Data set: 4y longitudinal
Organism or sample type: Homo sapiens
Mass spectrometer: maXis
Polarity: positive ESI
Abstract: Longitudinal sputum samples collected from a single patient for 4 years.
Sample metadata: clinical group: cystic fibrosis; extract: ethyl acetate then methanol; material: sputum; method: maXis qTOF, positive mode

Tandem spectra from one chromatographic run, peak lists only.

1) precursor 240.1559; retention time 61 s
- 91.0547; 4
- 103.0534; 8
- 104.0553; 3
- 105.0592; 4
- 106.0639; 3
- 118.0661; 6
- 119.0485; 3
- 120.0811; 16
- 121.0648; 31
- 122.0670; 6
- 130.0652; 23
- 131.0467; 6
- 131.0675; 3
- 133.0515; 21
- 138.1275; 3
- 146.0616; 5
- 148.0757; 100
- 149.0796; 10

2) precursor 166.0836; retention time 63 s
- 91.0515; 18
- 103.0527; 100
- 104.0613; 18
- 105.0522; 14
- 106.0634; 15
- 109.0513; 19
- 118.0673; 17
- 119.8630; 16
- 120.0800; 39
- 120.9564; 7
- 121.0785; 11
- 124.0893; 39
- 128.9948; 23
- 130.0652; 17
- 131.0512; 11
- 139.0826; 14
- 141.0546; 16
- 148.0754; 11

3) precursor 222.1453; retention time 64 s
- 103.0533; 17
- 119.0503; 11
- 120.0818; 100
- 121.0632; 21
- 121.0838; 23
- 122.0673; 11
- 127.0892; 10
- 129.0999; 11
- 129.8952; 10
- 130.0873; 12
- 131.0080; 10
- 131.0854; 10
- 147.1118; 11
- 148.0752; 96
- 149.0108; 10
- 166.0862; 15
- 167.1579; 14
- 173.1272; 19

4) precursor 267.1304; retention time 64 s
- 105.0685; 18
- 106.9787; 13
- 110.0717; 29
- 120.0809; 100
- 121.0365; 15
- 129.0694; 12
- 129.1012; 13
- 130.0925; 23
- 136.0739; 16
- 137.0641; 12
- 148.0930; 13
- 151.0200; 16
- 157.0782; 15
- 161.1032; 14
- 169.0988; 13
- 183.1502; 16
- 185.0982; 14
- 228.1116; 13

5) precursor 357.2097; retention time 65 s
- 110.0727; 33
- 118.0860; 31
- 129.1001; 85
- 132.0867; 20
- 145.0617; 20
- 152.0688; 28
- 156.1053; 20
- 157.1380; 21
- 181.0975; 23
- 182.0969; 23
- 187.1076; 30
- 188.0697; 100
- 189.0785; 30
- 193.0952; 38
- 207.1120; 27
- 223.0766; 20
- 256.1555; 21
- 355.2780; 20

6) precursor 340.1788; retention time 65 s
- 110.0704; 100
- 113.0680; 31
- 120.0818; 22
- 129.1019; 35
- 136.0768; 41
- 153.9983; 23
- 167.0994; 27
- 209.1058; 23
- 213.0097; 23
- 228.1123; 33
- 228.1373; 22
- 235.1263; 41
- 244.1745; 23
- 253.1412; 27
- 264.1728; 24
- 300.0552; 23
- 307.1711; 22
- 338.1479; 40

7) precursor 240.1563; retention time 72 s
- 91.0525; 2
- 103.0536; 9
- 106.0646; 4
- 118.0648; 7
- 120.0805; 15
- 121.0645; 36
- 122.0697; 6
- 130.0649; 28
- 131.0488; 5
- 131.0691; 5
- 133.0519; 26
- 134.0557; 3
- 146.0580; 2
- 148.0760; 100
- 149.0784; 7

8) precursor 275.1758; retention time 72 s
- 101.1058; 19
- 103.0605; 18
- 107.0494; 18
- 110.0707; 100
- 112.0893; 19
- 113.0709; 25
- 120.0797; 64
- 129.1028; 44
- 131.1149; 19
- 136.9267; 19
- 148.0923; 25
- 148.1189; 22
- 159.0898; 18
- 197.1025; 19
- 216.0734; 19
- 237.0318; 19
- 242.2025; 23
- 273.1660; 20

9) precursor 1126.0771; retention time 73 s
- 118.0651; 9
- 130.0652; 8
- 132.0820; 9
- 132.1003; 9
- 148.1141; 8
- 175.0350; 13
- 188.0701; 50
- 188.1129; 8
- 189.0713; 9
- 203.0557; 21
- 205.0956; 100
- 390.0041; 12
- 489.8779; 10
- 894.4446; 9
- 898.5584; 9
- 921.9855; 17
- 943.9876; 11
- 1007.9640; 11

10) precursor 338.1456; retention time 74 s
- 110.0714; 32
- 120.0797; 100
- 121.0851; 22
- 126.1294; 25
- 143.0713; 25
- 150.0696; 23
- 151.0296; 20
- 152.0748; 21
- 163.0802; 23
- 166.0894; 20
- 169.0784; 20
- 177.0985; 28
- 178.1063; 23
- 198.0723; 20
- 215.1304; 24
- 235.1168; 21
- 256.1554; 21
- 291.9854; 21

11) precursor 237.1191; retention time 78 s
- 93.0691; 7
- 103.0525; 18
- 105.0583; 7
- 105.0615; 7
- 105.0693; 11
- 106.0696; 7
- 119.0509; 9
- 120.0810; 41
- 121.0645; 66
- 129.1044; 15
- 130.0651; 39
- 130.0947; 5
- 131.0499; 8
- 133.0508; 39
- 136.0714; 6
- 146.0572; 10
- 148.0757; 100
- 154.9325; 5

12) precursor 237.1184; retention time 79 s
- 103.0544; 15
- 111.0516; 7
- 118.0669; 16
- 119.0732; 7
- 120.0803; 52
- 121.0651; 31
- 130.0655; 11
- 133.0536; 26
- 136.0742; 7
- 140.0410; 7
- 146.0596; 6
- 148.0752; 100
- 151.0883; 7
- 170.0598; 6
- 170.9841; 8
- 181.1323; 7
- 191.9502; 7
- 206.0479; 8

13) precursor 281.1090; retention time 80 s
- 91.0526; 4
- 103.0532; 17
- 107.0495; 10
- 116.0645; 4
- 119.0524; 3
- 120.0805; 100
- 121.0836; 15
- 130.0648; 14
- 131.0526; 6
- 136.0752; 10
- 144.0788; 5
- 147.0908; 5
- 157.0627; 4
- 166.0852; 7
- 172.0763; 7
- 175.0890; 7
- 182.0589; 7
- 200.0710; 8

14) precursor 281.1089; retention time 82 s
- 103.0542; 12
- 107.0486; 6
- 116.0700; 3
- 119.0494; 3
- 119.0746; 5
- 120.0808; 100
- 121.0852; 16
- 130.0648; 8
- 131.0478; 7
- 136.0762; 7
- 144.0809; 5
- 145.0643; 4
- 157.0629; 5
- 166.0888; 7
- 172.0763; 12
- 175.0848; 11
- 182.0590; 8
- 200.0695; 9

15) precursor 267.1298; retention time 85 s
- 91.0526; 11
- 110.0706; 20
- 111.0538; 19
- 120.0811; 100
- 121.0833; 50
- 122.0608; 11
- 129.1056; 14
- 130.0873; 35
- 147.0634; 11
- 154.9325; 12
- 157.0632; 12
- 163.0320; 12
- 166.0902; 13
- 179.1416; 12
- 181.0334; 11
- 200.8976; 12
- 234.1389; 12
- 247.1039; 12

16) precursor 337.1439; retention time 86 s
- 103.0574; 18
- 115.0864; 15
- 120.0805; 100
- 120.1014; 15
- 121.0842; 32
- 129.1034; 12
- 148.0519; 13
- 176.0572; 12
- 177.1018; 18
- 178.1078; 14
- 189.0386; 13
- 189.0844; 13
- 191.0962; 17
- 195.0919; 14
- 214.0819; 16
- 284.0560; 13
- 296.1458; 15
- 330.8434; 12

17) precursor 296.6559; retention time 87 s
- 110.0690; 28
- 120.0800; 100
- 122.0234; 33
- 129.1036; 40
- 130.0879; 22
- 135.0995; 20
- 147.1132; 24
- 166.0842; 20
- 183.1260; 18
- 186.0906; 29
- 195.0840; 19
- 198.0976; 20
- 217.0830; 19
- 224.0815; 19
- 235.1134; 22
- 239.0879; 21
- 254.1213; 29
- 284.0962; 18

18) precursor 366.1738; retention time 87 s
- 110.0701; 41
- 115.0556; 25
- 129.1101; 25
- 133.1078; 25
- 139.1014; 26
- 155.0810; 25
- 164.9212; 25
- 168.0837; 27
- 173.0905; 44
- 177.0374; 28
- 210.0861; 28
- 221.1028; 34
- 249.0974; 100
- 250.0998; 34
- 268.0712; 24
- 278.0959; 27
- 297.0561; 26
- 366.1752; 30

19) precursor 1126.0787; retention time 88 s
- 118.0673; 6
- 159.0956; 4
- 188.0717; 44
- 189.0720; 6
- 203.0502; 4
- 203.1372; 5
- 205.0980; 100
- 206.1031; 17
- 208.1539; 4
- 538.8867; 4
- 849.5732; 4
- 862.4060; 4
- 902.4669; 4
- 905.2704; 6
- 920.2581; 4
- 920.7527; 5
- 922.0087; 5
- 1040.3517; 4

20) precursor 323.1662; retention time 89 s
- 103.0545; 20
- 113.0765; 17
- 115.0855; 22
- 119.0047; 20
- 120.0802; 100
- 121.0815; 24
- 125.0688; 21
- 129.1018; 35
- 141.0641; 18
- 143.0476; 20
- 166.0890; 33
- 170.0987; 21
- 190.0953; 19
- 242.1346; 19
- 242.1995; 18
- 252.1774; 18
- 260.8227; 20
- 267.1252; 20

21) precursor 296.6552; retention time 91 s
- 120.0812; 100
- 121.0845; 27
- 129.1019; 31
- 130.0630; 24
- 135.0903; 17
- 136.0753; 22
- 141.1397; 16
- 147.1112; 21
- 148.1142; 16
- 166.0860; 62
- 172.1092; 20
- 185.0522; 20
- 189.0769; 18
- 196.1213; 20
- 211.1045; 16
- 231.1151; 27
- 239.0898; 27
- 283.0817; 16

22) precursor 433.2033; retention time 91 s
- 102.0588; 18
- 105.0686; 18
- 120.0830; 22
- 130.0494; 20
- 132.1004; 27
- 141.0995; 28
- 143.1213; 18
- 146.0563; 21
- 156.0507; 21
- 157.0994; 21
- 188.0694; 100
- 203.0508; 17
- 221.0944; 28
- 259.1460; 18
- 265.0947; 20
- 308.9651; 19
- 333.0932; 21
- 372.6998; 18

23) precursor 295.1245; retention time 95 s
- 99.0096; 12
- 110.0727; 21
- 120.0569; 13
- 120.0803; 100
- 121.0830; 19
- 128.1045; 12
- 129.1011; 18
- 130.0684; 13
- 130.0880; 12
- 130.1084; 12
- 146.0405; 13
- 147.1189; 12
- 153.0745; 15
- 155.0563; 13
- 166.0874; 22
- 179.0023; 12
- 200.0136; 12
- 232.1080; 12

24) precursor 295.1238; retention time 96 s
- 97.0273; 9
- 102.0603; 13
- 103.0545; 9
- 110.0706; 17
- 110.0983; 11
- 115.0870; 12
- 120.0803; 100
- 121.0855; 29
- 129.1033; 10
- 130.0847; 21
- 156.0556; 11
- 163.0498; 9
- 166.0824; 11
- 179.0218; 9
- 199.9883; 10
- 212.1285; 12
- 232.1231; 10
- 262.8721; 14

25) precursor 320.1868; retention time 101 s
- 93.0442; 19
- 110.0726; 36
- 113.0700; 32
- 115.0834; 27
- 120.0804; 56
- 129.1028; 28
- 140.0928; 20
- 143.1202; 19
- 166.0852; 100
- 179.1842; 19
- 183.1072; 19
- 185.1172; 19
- 195.1119; 19
- 243.1108; 33
- 255.1160; 17
- 260.1328; 22
- 281.6952; 18
- 289.1198; 32

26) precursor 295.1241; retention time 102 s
- 98.0957; 12
- 102.0547; 16
- 103.0538; 14
- 110.0718; 16
- 120.0806; 100
- 121.0261; 10
- 121.0839; 19
- 129.1039; 21
- 136.0790; 25
- 139.0944; 12
- 165.1051; 11
- 166.0848; 14
- 167.0885; 10
- 172.0283; 9
- 184.0798; 10
- 186.0920; 11
- 201.0498; 10
- 204.0322; 10

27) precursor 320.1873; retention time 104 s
- 110.0730; 27
- 113.0691; 60
- 118.0652; 16
- 120.0798; 36
- 127.0332; 17
- 129.1035; 47
- 141.1008; 20
- 145.0402; 16
- 155.1207; 18
- 162.1346; 17
- 166.0878; 100
- 167.1219; 18
- 231.1759; 18
- 239.0945; 16
- 243.1134; 36
- 244.1722; 20
- 289.1170; 20
- 306.1447; 30

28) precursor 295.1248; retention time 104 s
- 102.0520; 5
- 104.0621; 4
- 110.0628; 4
- 111.0811; 5
- 116.0345; 5
- 116.0688; 5
- 120.0807; 100
- 121.0852; 20
- 138.0855; 5
- 158.0965; 4
- 159.0154; 5
- 166.0869; 12
- 186.0909; 6
- 189.9802; 5
- 196.0684; 5
- 229.0555; 4
- 259.0755; 5
- 264.1082; 5

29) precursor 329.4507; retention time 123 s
- 111.0914; 34
- 129.1044; 100
- 140.0174; 32
- 166.1563; 35
- 180.0661; 38
- 183.1496; 28
- 185.0872; 36
- 199.1045; 38
- 200.1091; 33
- 201.1230; 31
- 202.1591; 30
- 202.9005; 28
- 217.1187; 71
- 229.1563; 46
- 247.8701; 39
- 253.0273; 30
- 253.1127; 43
- 260.1422; 37

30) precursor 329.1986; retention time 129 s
- 97.0291; 20
- 110.0680; 25
- 115.0875; 18
- 126.0534; 19
- 129.1009; 28
- 140.0244; 17
- 147.1133; 25
- 156.0835; 20
- 166.0900; 18
- 166.1548; 20
- 183.1447; 26
- 212.1428; 18
- 217.1167; 100
- 226.1504; 18
- 229.1572; 29
- 241.0866; 18
- 246.8599; 21
- 325.1967; 18

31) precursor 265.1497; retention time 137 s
- 98.9739; 17
- 103.0549; 15
- 107.0877; 18
- 111.0768; 27
- 115.0897; 15
- 120.0804; 100
- 121.0813; 18
- 130.0902; 21
- 136.0730; 18
- 136.9895; 19
- 154.9374; 17
- 155.1181; 15
- 166.0901; 18
- 167.0883; 16
- 167.9892; 15
- 174.0343; 14
- 175.0745; 15
- 240.0691; 17

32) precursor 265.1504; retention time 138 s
- 91.0526; 18
- 100.9899; 13
- 105.0339; 14
- 110.0263; 14
- 110.0649; 25
- 120.0803; 100
- 121.0830; 15
- 129.1011; 21
- 131.0915; 17
- 133.9787; 14
- 142.9430; 16
- 151.0273; 16
- 157.1006; 14
- 159.0380; 14
- 162.9914; 13
- 166.0928; 15
- 197.0217; 15
- 240.8986; 15

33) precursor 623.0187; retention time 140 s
- 166.0518; 39
- 203.0509; 53
- 249.0582; 49
- 370.9363; 41
- 371.1508; 39
- 381.1420; 42
- 388.1847; 68
- 396.1817; 72
- 442.2772; 41
- 450.1902; 49
- 508.2177; 36
- 540.0000; 38
- 550.6838; 52
- 560.2857; 37
- 567.2302; 52
- 581.7893; 43
- 609.2464; 100
- 620.2933; 45

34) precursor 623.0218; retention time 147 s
- 186.0733; 35
- 328.1907; 37
- 341.2346; 45
- 370.1745; 32
- 397.8018; 46
- 413.1636; 32
- 441.1738; 33
- 445.2009; 35
- 452.6613; 51
- 458.5051; 37
- 495.5141; 41
- 496.1988; 35
- 509.3611; 35
- 512.4081; 44
- 519.8613; 34
- 549.0466; 34
- 569.2490; 40
- 623.0234; 100

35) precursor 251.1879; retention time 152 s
- 111.0951; 11
- 113.9618; 10
- 127.0825; 10
- 129.1015; 100
- 130.0836; 26
- 147.1098; 24
- 149.9832; 10
- 151.0956; 10
- 155.1206; 9
- 156.1077; 12
- 175.1166; 10
- 176.9791; 9
- 197.1590; 17
- 208.0563; 10
- 210.0543; 10
- 216.0734; 10
- 225.1615; 13
- 231.1244; 11

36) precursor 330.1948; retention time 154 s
- 113.0681; 76
- 118.0890; 90
- 139.0827; 75
- 155.0340; 76
- 157.0109; 83
- 166.1600; 82
- 171.1116; 74
- 175.1194; 97
- 182.1104; 74
- 191.1193; 95
- 191.1770; 75
- 202.0717; 97
- 210.0919; 90
- 217.1163; 90
- 225.0738; 97
- 226.1536; 100
- 290.1776; 79
- 316.0900; 89

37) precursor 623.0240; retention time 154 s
- 215.1452; 29
- 258.0717; 32
- 279.0982; 33
- 295.1642; 31
- 359.1902; 26
- 383.1631; 28
- 387.1628; 27
- 449.8864; 34
- 458.1902; 24
- 462.0329; 29
- 495.1513; 24
- 520.1833; 33
- 523.3716; 26
- 530.0384; 30
- 530.6061; 22
- 603.7562; 43
- 620.6448; 26
- 623.0281; 100

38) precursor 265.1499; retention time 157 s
- 91.0565; 11
- 103.0511; 16
- 110.0754; 9
- 115.0856; 10
- 120.0803; 100
- 121.0823; 14
- 122.9852; 9
- 123.1153; 11
- 130.1084; 11
- 131.9742; 9
- 134.0432; 11
- 143.9766; 10
- 147.0013; 9
- 168.0306; 10
- 180.0342; 10
- 190.0817; 10
- 202.0180; 9
- 227.8955; 9

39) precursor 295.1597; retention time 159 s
- 95.0515; 12
- 107.0549; 12
- 108.0462; 12
- 110.0670; 16
- 111.0740; 15
- 119.0465; 23
- 120.0547; 14
- 120.0810; 36
- 121.0650; 20
- 123.0418; 14
- 124.0481; 20
- 136.0755; 100
- 137.0795; 16
- 141.9582; 12
- 147.0446; 20
- 164.0951; 22
- 165.0555; 37
- 276.8905; 13

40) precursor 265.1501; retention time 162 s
- 92.0515; 4
- 99.0452; 4
- 102.0558; 4
- 103.0527; 14
- 110.0983; 4
- 113.0723; 4
- 115.0237; 3
- 118.0679; 4
- 120.0804; 100
- 120.1525; 4
- 121.0819; 15
- 158.0416; 4
- 181.1244; 4
- 183.1100; 3
- 189.0907; 4
- 212.8736; 4
- 241.2383; 3
- 262.1700; 4

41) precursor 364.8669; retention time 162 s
- 129.0198; 22
- 129.1007; 87
- 131.0786; 26
- 141.1026; 33
- 147.1123; 22
- 153.1016; 23
- 159.1107; 26
- 165.1180; 23
- 169.0975; 44
- 199.1057; 100
- 209.0931; 25
- 209.1305; 22
- 210.1237; 25
- 226.1562; 25
- 227.1048; 40
- 244.1655; 78
- 255.1129; 21
- 315.2019; 28

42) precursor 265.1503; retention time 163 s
- 102.0437; 3
- 103.0532; 19
- 104.0584; 11
- 119.0742; 4
- 120.0802; 100
- 121.0842; 15
- 122.0850; 5
- 128.0032; 4
- 128.9904; 3
- 130.0245; 4
- 130.0893; 4
- 133.0391; 4
- 141.1009; 4
- 152.1486; 4
- 168.9881; 4
- 195.0786; 4
- 223.1569; 5
- 228.1327; 4

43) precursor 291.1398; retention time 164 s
- 113.0752; 17
- 129.1023; 52
- 136.0752; 34
- 139.0992; 18
- 150.0881; 19
- 156.0781; 22
- 165.0530; 30
- 182.0798; 28
- 186.0408; 18
- 193.1091; 18
- 209.1420; 18
- 226.1589; 19
- 245.1025; 18
- 252.1585; 18
- 257.1096; 17
- 261.0972; 18
- 275.1143; 38
- 291.1426; 100

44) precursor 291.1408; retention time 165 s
- 103.0424; 23
- 110.0715; 29
- 111.0726; 22
- 112.0871; 18
- 120.0793; 26
- 136.0348; 20
- 147.0430; 19
- 185.0955; 18
- 193.0841; 20
- 209.1505; 19
- 245.1055; 24
- 246.1087; 24
- 256.0855; 19
- 258.1100; 28
- 260.1488; 21
- 261.0951; 54
- 275.1126; 18
- 291.1432; 100

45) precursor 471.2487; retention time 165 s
- 110.0718; 20
- 127.0848; 23
- 129.0672; 23
- 131.0786; 19
- 133.0625; 100
- 136.0648; 18
- 155.0779; 26
- 181.0620; 26
- 189.1234; 25
- 215.1382; 75
- 220.0402; 18
- 228.1356; 19
- 229.1537; 23
- 258.1132; 18
- 260.1969; 25
- 331.2234; 19
- 332.0779; 20
- 382.7739; 18

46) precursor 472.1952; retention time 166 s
- 117.0800; 17
- 129.0635; 24
- 129.1023; 18
- 133.0605; 100
- 147.1141; 16
- 155.0873; 15
- 171.0792; 17
- 186.0865; 35
- 197.1298; 16
- 201.1246; 21
- 212.1031; 21
- 213.0933; 16
- 215.1374; 65
- 216.1476; 26
- 217.1476; 16
- 246.1473; 18
- 257.1259; 17
- 412.7354; 18

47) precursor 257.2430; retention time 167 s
- 91.0526; 35
- 109.0825; 23
- 113.0790; 22
- 115.0889; 21
- 117.0557; 29
- 129.1004; 38
- 130.0625; 43
- 130.0864; 42
- 132.0797; 59
- 142.0648; 22
- 147.1112; 24
- 156.1128; 21
- 159.0910; 93
- 160.0959; 26
- 170.0591; 100
- 183.0967; 23
- 200.9765; 22
- 251.1145; 23

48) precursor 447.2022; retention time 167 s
- 110.0723; 28
- 129.0997; 64
- 132.1032; 19
- 133.0615; 25
- 154.0552; 19
- 157.0683; 18
- 172.0631; 18
- 186.1547; 19
- 187.0693; 22
- 197.1250; 18
- 203.1047; 43
- 217.0810; 100
- 226.1489; 19
- 243.1319; 24
- 244.1666; 22
- 245.0776; 29
- 252.1111; 17
- 256.0983; 19

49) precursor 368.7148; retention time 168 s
- 110.0703; 19
- 129.1016; 100
- 131.0800; 14
- 136.0760; 10
- 141.1017; 8
- 157.0931; 8
- 159.0742; 7
- 183.1153; 9
- 199.1061; 12
- 226.1537; 28
- 227.1009; 12
- 227.1452; 9
- 235.1579; 10
- 244.1635; 20
- 280.1661; 7
- 297.1929; 7
- 323.2083; 8
- 327.1577; 9

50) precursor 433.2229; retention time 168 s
- 129.1019; 53
- 147.0779; 32
- 159.0756; 30
- 173.0914; 54
- 185.1676; 31
- 201.0856; 31
- 203.1024; 100
- 209.1416; 28
- 229.1166; 33
- 233.1496; 32
- 234.1542; 28
- 240.1030; 34
- 243.1339; 27
- 260.1969; 27
- 265.1227; 28
- 302.1293; 38
- 321.1735; 32
- 395.7134; 30

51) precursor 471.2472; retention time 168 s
- 129.1010; 15
- 131.0831; 9
- 133.0592; 42
- 186.0867; 19
- 187.0700; 11
- 199.1793; 9
- 212.1054; 9
- 215.1377; 100
- 216.1395; 16
- 229.1236; 20
- 244.1308; 10
- 245.1139; 11
- 246.1466; 13
- 257.1223; 9
- 286.1509; 9
- 325.1863; 11
- 391.1714; 9
- 409.1698; 10

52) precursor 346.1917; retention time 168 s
- 110.0710; 23
- 115.0880; 30
- 118.0868; 23
- 129.1029; 100
- 132.1023; 36
- 143.1176; 24
- 147.1098; 19
- 181.1297; 20
- 183.1109; 19
- 185.1012; 35
- 201.1233; 39
- 207.1196; 19
- 226.1560; 64
- 229.1574; 26
- 235.1165; 18
- 240.1277; 18
- 244.1655; 35
- 245.1632; 21

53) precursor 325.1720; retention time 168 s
- 102.0550; 33
- 110.0721; 71
- 111.0790; 40
- 113.0696; 41
- 120.0836; 39
- 127.0915; 39
- 129.1033; 100
- 130.0853; 40
- 138.0692; 31
- 147.0744; 45
- 147.1138; 32
- 151.0851; 30
- 156.0776; 31
- 208.1482; 33
- 221.1468; 45
- 269.1229; 36
- 270.1167; 31
- 306.1467; 30

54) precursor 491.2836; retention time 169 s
- 119.0790; 20
- 129.1022; 100
- 131.0809; 31
- 147.1180; 21
- 169.0992; 22
- 173.0895; 25
- 186.1221; 14
- 195.0745; 16
- 200.1386; 18
- 226.1552; 20
- 230.1124; 75
- 231.1176; 15
- 244.1340; 14
- 244.1634; 24
- 261.1449; 23
- 323.2035; 22
- 371.1866; 22
- 469.3134; 18

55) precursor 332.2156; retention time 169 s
- 93.0710; 19
- 103.0537; 22
- 110.0704; 71
- 115.0854; 28
- 116.0388; 21
- 120.0812; 36
- 124.1113; 71
- 125.1144; 34
- 129.1023; 72
- 130.1071; 24
- 166.1579; 100
- 167.1628; 27
- 175.1193; 21
- 181.1029; 23
- 235.1173; 41
- 281.1242; 24
- 290.1757; 31
- 332.2203; 92

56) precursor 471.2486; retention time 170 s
- 127.0874; 9
- 129.0656; 31
- 129.1004; 29
- 133.0619; 11
- 139.0827; 10
- 141.0668; 11
- 155.0831; 26
- 156.0771; 14
- 186.0861; 81
- 200.1176; 9
- 212.1022; 14
- 215.1398; 100
- 216.1374; 21
- 222.1217; 9
- 229.1280; 11
- 284.1264; 10
- 314.1627; 9
- 341.1758; 11

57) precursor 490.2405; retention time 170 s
- 119.0812; 24
- 129.1030; 50
- 130.0879; 15
- 195.0762; 15
- 197.1293; 13
- 199.1063; 14
- 202.1189; 17
- 226.1531; 33
- 229.1184; 13
- 230.1134; 100
- 231.1162; 18
- 243.1313; 25
- 244.1644; 18
- 261.1457; 20
- 290.1640; 14
- 342.1277; 24
- 359.1561; 24
- 371.1919; 19

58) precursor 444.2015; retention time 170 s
- 113.0781; 17
- 126.0905; 17
- 129.1015; 22
- 132.1004; 12
- 133.0605; 100
- 134.0672; 15
- 186.0868; 14
- 215.1381; 19
- 229.1171; 23
- 229.1566; 17
- 230.1119; 19
- 244.1715; 19
- 245.0796; 13
- 246.1478; 23
- 263.1063; 12
- 284.1603; 15
- 294.1457; 18
- 338.2323; 12

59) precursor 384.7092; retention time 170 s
- 115.0868; 25
- 129.1021; 73
- 136.0754; 28
- 145.0983; 22
- 147.1134; 25
- 155.0808; 100
- 165.0540; 26
- 173.0917; 78
- 183.0771; 33
- 183.1476; 26
- 193.1035; 24
- 212.1513; 22
- 226.1542; 23
- 244.1644; 29
- 285.1685; 25
- 313.2021; 24
- 325.1847; 41
- 358.2040; 42

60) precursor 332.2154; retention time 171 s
- 96.0817; 18
- 110.0709; 39
- 115.0877; 24
- 120.0785; 22
- 124.1109; 92
- 129.1031; 69
- 130.1074; 27
- 143.1166; 19
- 152.1409; 31
- 156.0753; 18
- 166.1580; 100
- 167.0936; 20
- 167.1654; 18
- 209.1033; 19
- 227.1337; 18
- 244.1749; 18
- 290.1781; 58
- 332.2197; 28

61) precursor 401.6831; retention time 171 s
- 110.0702; 100
- 129.1017; 51
- 143.1161; 42
- 173.0939; 34
- 185.1063; 35
- 189.1236; 32
- 201.1203; 33
- 203.1386; 29
- 217.1161; 33
- 225.0999; 30
- 229.1560; 71
- 241.0780; 34
- 250.0852; 31
- 267.1076; 32
- 275.1250; 29
- 286.1777; 36
- 305.7582; 31
- 367.1626; 29

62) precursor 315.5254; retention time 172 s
- 110.0694; 26
- 111.0732; 19
- 119.0546; 15
- 120.0807; 28
- 129.1017; 100
- 130.0855; 31
- 136.0750; 14
- 143.0416; 16
- 159.0760; 20
- 166.0966; 21
- 197.1336; 13
- 202.1242; 18
- 217.1445; 18
- 228.1670; 16
- 240.1324; 27
- 246.1852; 15
- 296.2993; 13
- 300.1588; 19

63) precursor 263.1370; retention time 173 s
- 91.0531; 12
- 95.0631; 14
- 103.0539; 19
- 110.0709; 22
- 111.9734; 14
- 113.1065; 14
- 115.0848; 17
- 116.0718; 23
- 120.0795; 100
- 126.0536; 12
- 130.0672; 12
- 136.9330; 13
- 137.1013; 11
- 144.0444; 13
- 144.0803; 11
- 167.0243; 13
- 212.0186; 14
- 225.1394; 12

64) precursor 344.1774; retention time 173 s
- 110.0709; 35
- 115.0471; 14
- 116.0699; 24
- 118.0852; 18
- 120.0801; 23
- 127.0865; 19
- 129.1015; 100
- 155.0934; 18
- 173.0944; 15
- 185.0932; 41
- 201.1221; 65
- 213.0871; 15
- 227.0708; 15
- 229.1526; 45
- 244.1692; 15
- 272.1335; 23
- 324.9354; 16
- 342.2699; 15

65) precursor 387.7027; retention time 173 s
- 102.0523; 50
- 120.0800; 28
- 129.1014; 100
- 155.0802; 41
- 171.1122; 55
- 173.0917; 39
- 183.1517; 41
- 187.0712; 33
- 201.1227; 31
- 211.1413; 34
- 219.1368; 50
- 244.1648; 95
- 245.1698; 34
- 258.1077; 33
- 285.1747; 45
- 325.1885; 50
- 326.1829; 28
- 358.2042; 53

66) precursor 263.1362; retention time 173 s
- 91.0552; 35
- 103.0520; 19
- 110.0708; 23
- 112.0901; 39
- 116.0694; 36
- 120.0804; 100
- 126.0625; 18
- 133.0322; 16
- 134.1007; 19
- 141.1042; 16
- 142.0174; 22
- 169.0671; 16
- 173.9950; 16
- 174.9905; 16
- 175.0908; 15
- 176.0863; 18
- 177.1027; 15
- 233.1239; 16

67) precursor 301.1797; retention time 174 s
- 123.0932; 16
- 126.0896; 11
- 129.1013; 100
- 130.1098; 11
- 136.0752; 15
- 139.0850; 13
- 159.0982; 11
- 165.0541; 11
- 185.0912; 10
- 195.0779; 14
- 196.0824; 10
- 200.1474; 10
- 213.0891; 19
- 222.1219; 12
- 227.1095; 9
- 240.1366; 14
- 272.1357; 16
- 284.1245; 10

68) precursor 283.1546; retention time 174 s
- 103.0552; 21
- 109.1012; 13
- 110.0693; 19
- 112.0841; 13
- 113.0686; 15
- 115.0870; 17
- 120.0805; 100
- 121.0844; 14
- 129.1021; 54
- 140.0791; 17
- 157.1131; 19
- 166.0850; 26
- 197.1002; 32
- 199.1059; 22
- 214.1273; 14
- 241.1265; 62
- 258.1528; 44
- 263.1167; 18

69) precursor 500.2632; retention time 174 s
- 129.1017; 50
- 203.1055; 15
- 217.0878; 17
- 229.1498; 13
- 240.1328; 74
- 241.1451; 18
- 243.1364; 26
- 244.0884; 32
- 260.1596; 23
- 261.1405; 18
- 273.1496; 13
- 315.1289; 28
- 317.1805; 16
- 341.1752; 17
- 351.1600; 24
- 369.1766; 41
- 482.2570; 14
- 500.2702; 100

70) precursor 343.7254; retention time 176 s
- 110.0706; 19
- 120.0786; 11
- 129.1023; 100
- 130.1041; 10
- 132.1000; 8
- 141.1013; 13
- 147.1129; 12
- 157.0984; 9
- 169.0972; 12
- 175.1057; 16
- 183.1504; 9
- 186.1236; 15
- 201.1235; 17
- 228.1707; 31
- 229.1520; 10
- 256.1649; 16
- 257.1657; 9
- 327.2386; 9

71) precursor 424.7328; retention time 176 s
- 102.0519; 24
- 110.0705; 39
- 118.0882; 20
- 120.0804; 20
- 129.1007; 31
- 156.0756; 27
- 159.0742; 17
- 197.1278; 35
- 239.1095; 20
- 239.1391; 41
- 240.1414; 18
- 243.1332; 47
- 285.1447; 21
- 375.2060; 61
- 375.7062; 38
- 396.2331; 19
- 416.7224; 18
- 424.7377; 100

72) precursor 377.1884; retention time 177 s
- 110.0713; 50
- 115.0882; 42
- 116.0697; 83
- 120.0803; 31
- 129.1027; 100
- 130.0872; 31
- 156.0751; 35
- 171.1081; 32
- 198.1327; 30
- 205.0946; 27
- 221.1012; 27
- 240.1678; 30
- 241.1249; 33
- 243.1350; 29
- 244.1652; 38
- 249.0966; 28
- 258.0951; 32
- 268.1670; 30

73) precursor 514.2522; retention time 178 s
- 110.0711; 85
- 115.0867; 22
- 116.0704; 54
- 129.1031; 25
- 132.0996; 15
- 144.0776; 17
- 154.0662; 15
- 172.0704; 19
- 194.0943; 14
- 195.0811; 17
- 215.1362; 17
- 229.1538; 100
- 230.1591; 17
- 239.1125; 15
- 267.1096; 23
- 268.1070; 14
- 286.1155; 34
- 309.1463; 23

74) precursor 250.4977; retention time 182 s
- 101.1058; 12
- 107.0489; 8
- 110.0699; 18
- 112.0845; 16
- 115.0855; 8
- 119.0494; 17
- 120.0801; 9
- 127.0853; 8
- 129.1020; 100
- 130.0859; 15
- 136.0757; 89
- 137.0820; 9
- 147.1123; 34
- 183.1489; 13
- 194.1315; 10
- 223.0380; 11
- 235.0860; 9
- 240.1343; 12
